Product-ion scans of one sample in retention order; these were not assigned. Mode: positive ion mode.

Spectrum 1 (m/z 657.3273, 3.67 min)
- tall: 181.0486
- medium: 107.0474 129.1008 133.0625 149.0587 182.0554 301.0947 339.1572 343.1044 415.1366

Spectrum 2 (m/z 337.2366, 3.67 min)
- tall: 335.1783
- medium: 127.0374 168.0843 200.9735 201.0581 215.1422 222.2014 235.1349 321.2908 335.2178

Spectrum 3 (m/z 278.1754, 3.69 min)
- tall: 155.1062
- medium: 109.0989 173.1160 201.0938 210.1004 211.0624 221.1109 229.0754 247.0871
- short: 187.0725

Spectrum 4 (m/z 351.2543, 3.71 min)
- tall: 349.1965
- medium: 99.0444 172.1245 179.1466 215.0284 233.0875 246.1392 271.1736 311.1844 333.2017

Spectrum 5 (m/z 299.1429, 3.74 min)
- tall: 181.0679 194.0726 207.1367 211.0633 223.0720 237.0897 279.1344
- medium: 178.0758 221.0928 263.1602

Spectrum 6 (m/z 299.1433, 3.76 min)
- tall: 279.1379 297.1471
- medium: 189.0710 197.0604 199.0746 213.0932 218.0734 237.0905 238.0920 280.1403

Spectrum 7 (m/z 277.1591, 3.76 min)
- tall: 157.0484
- medium: 111.0060 115.0380 139.0026 165.0692 185.0430 225.0906 237.0883 238.1016
- short: 185.0844

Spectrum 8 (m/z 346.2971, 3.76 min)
- tall: 211.1693 293.2101 311.2237
- medium: 163.0770 183.1022 185.1113 193.1567 275.2009 294.2118 312.2265

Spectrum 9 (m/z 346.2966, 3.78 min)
- tall: 211.1687 293.2130 311.2198
- medium: 149.0955 163.0751 164.0798 193.1567 275.2003 312.2246 327.1780

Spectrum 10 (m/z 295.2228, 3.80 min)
- tall: 209.1164
- medium: 125.0594 157.0507 163.1105 181.1216 191.1060 210.1168 259.1649 277.1830 293.1723

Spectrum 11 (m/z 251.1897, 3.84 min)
- tall: 249.1460
- medium: 163.0724 163.1130 177.0943 183.0989 207.1625 209.0949 217.0948 223.0767 227.0499

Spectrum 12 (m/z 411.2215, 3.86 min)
- tall: 217.0834
- medium: 223.0793
- short: 121.0236 149.0931 218.0872 287.0475 311.1409 312.1215 351.1432

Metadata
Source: Homo sapiens
Mass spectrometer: maXis
This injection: material: skin swab
Study: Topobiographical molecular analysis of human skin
